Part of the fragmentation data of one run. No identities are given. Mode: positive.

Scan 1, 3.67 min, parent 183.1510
72.080(1.00)
84.958(0.15)
55.054(0.12)
176.982(0.10)
124.973(0.05)

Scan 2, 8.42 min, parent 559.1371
559.132(1.00)
90.977(0.05)

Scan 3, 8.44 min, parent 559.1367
559.132(1.00)
357.064(0.05)
184.886(0.03)
223.067(0.03)
300.068(0.02)
158.963(0.02)
73.047(0.02)

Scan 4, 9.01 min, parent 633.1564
633.151(1.00)
357.068(0.06)
355.066(0.04)
287.003(0.03)
356.069(0.03)
285.010(0.02)
223.063(0.02)
225.059(0.02)
301.062(0.02)
371.104(0.02)
361.027(0.02)
374.097(0.01)
299.077(0.01)
300.067(0.01)

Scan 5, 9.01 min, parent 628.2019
355.069(1.00)
223.064(0.72)
356.069(0.55)
285.010(0.45)
299.062(0.43)
281.052(0.32)
359.026(0.31)
225.042(0.31)
371.097(0.25)
357.071(0.22)
360.028(0.21)
266.999(0.20)
224.065(0.19)
372.104(0.14)

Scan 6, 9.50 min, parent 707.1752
707.170(1.00)
355.067(0.05)
361.030(0.04)
357.072(0.04)
299.059(0.03)
300.061(0.03)
362.019(0.03)
184.887(0.03)
356.078(0.02)
73.044(0.02)
223.066(0.02)
301.062(0.02)
242.847(0.02)
283.048(0.02)

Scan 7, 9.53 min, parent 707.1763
707.168(1.00)
300.066(0.02)
360.024(0.02)
357.070(0.02)
355.073(0.02)
224.065(0.02)
356.068(0.02)
225.060(0.01)
431.085(0.01)
223.067(0.01)
301.072(0.01)
372.105(0.01)
361.030(0.01)
285.014(0.01)

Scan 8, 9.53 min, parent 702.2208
355.069(1.00)
359.029(0.50)
223.064(0.36)
356.069(0.36)
299.063(0.28)
371.098(0.25)
372.098(0.24)
429.091(0.24)
357.072(0.21)
297.080(0.20)
360.026(0.17)
285.006(0.17)
281.054(0.16)
225.048(0.15)

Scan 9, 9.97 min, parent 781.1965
781.187(1.00)
355.072(0.09)
356.073(0.08)
357.072(0.07)
373.097(0.04)
299.066(0.04)
372.100(0.04)
223.061(0.04)
359.030(0.03)
371.100(0.03)
432.097(0.02)
430.091(0.02)
281.050(0.02)
224.066(0.02)

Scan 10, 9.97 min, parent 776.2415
355.070(1.00)
371.101(0.59)
299.064(0.35)
223.064(0.32)
429.091(0.30)
356.077(0.24)
359.031(0.23)
297.083(0.20)
281.049(0.19)
357.075(0.18)
372.102(0.18)
445.126(0.15)
300.065(0.12)
431.093(0.12)

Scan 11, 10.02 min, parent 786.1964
783.190(1.00)
782.190(0.88)
784.191(0.59)
190.897(0.06)
284.817(0.05)
140.072(0.05)
783.535(0.05)

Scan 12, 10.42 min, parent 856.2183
856.208(1.00)
355.069(0.69)
357.067(0.54)
356.069(0.46)
373.097(0.42)
371.101(0.37)
431.085(0.21)
223.064(0.19)
429.098(0.19)
430.086(0.17)
358.071(0.17)
372.103(0.16)
447.120(0.15)
359.030(0.15)

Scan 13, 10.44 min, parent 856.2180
856.206(1.00)
355.069(0.62)
357.067(0.51)
356.068(0.36)
373.100(0.31)
372.102(0.25)
371.102(0.19)
430.089(0.19)
359.028(0.18)
447.119(0.18)
299.059(0.18)
358.070(0.16)
300.060(0.16)
361.033(0.15)

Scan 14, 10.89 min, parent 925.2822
355.071(1.00)
371.102(0.88)
429.089(0.71)
356.072(0.38)
372.103(0.37)
445.122(0.36)
430.089(0.27)
299.063(0.24)
357.069(0.23)
431.090(0.20)
281.052(0.18)
446.123(0.18)
297.081(0.15)
223.061(0.14)

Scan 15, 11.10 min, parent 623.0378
623.031(1.00)
540.004(0.69)
541.014(0.23)
477.992(0.23)
475.994(0.21)
558.022(0.17)
123.042(0.10)
80.948(0.10)
331.955(0.10)
455.993(0.10)
619.414(0.09)
352.026(0.08)
393.968(0.08)
415.966(0.08)

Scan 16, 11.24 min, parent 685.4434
685.436(1.00)

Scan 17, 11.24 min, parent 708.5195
607.390(1.00)
663.453(0.91)
551.329(0.84)
608.396(0.60)
495.267(0.50)
664.455(0.43)
552.332(0.34)
496.266(0.14)
665.456(0.12)
609.400(0.07)
553.332(0.06)

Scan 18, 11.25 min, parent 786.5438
124.086(1.00)
663.453(0.37)
607.391(0.35)
122.095(0.25)
551.332(0.20)
608.396(0.18)
552.331(0.12)
495.269(0.08)
664.455(0.08)
216.923(0.08)
123.103(0.06)

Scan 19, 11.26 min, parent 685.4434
685.437(1.00)

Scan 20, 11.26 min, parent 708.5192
607.392(1.00)
551.330(0.97)
663.454(0.76)
495.267(0.57)
552.331(0.42)
664.458(0.35)
608.396(0.29)
496.272(0.23)
665.458(0.16)
609.399(0.13)
553.341(0.06)
497.275(0.06)
439.201(0.05)

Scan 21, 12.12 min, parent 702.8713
226.952(1.00)
362.927(0.19)
158.962(0.13)
430.912(0.08)
294.937(0.08)
90.976(0.08)
227.955(0.05)

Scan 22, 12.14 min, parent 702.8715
226.951(1.00)
362.926(0.23)
158.963(0.13)
430.914(0.12)
294.938(0.07)
90.975(0.06)

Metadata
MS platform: maXis
Run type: blank
Title: IBD Severity Part 2 Human Samples
Keywords: Human, IBD, Fecal, Serum
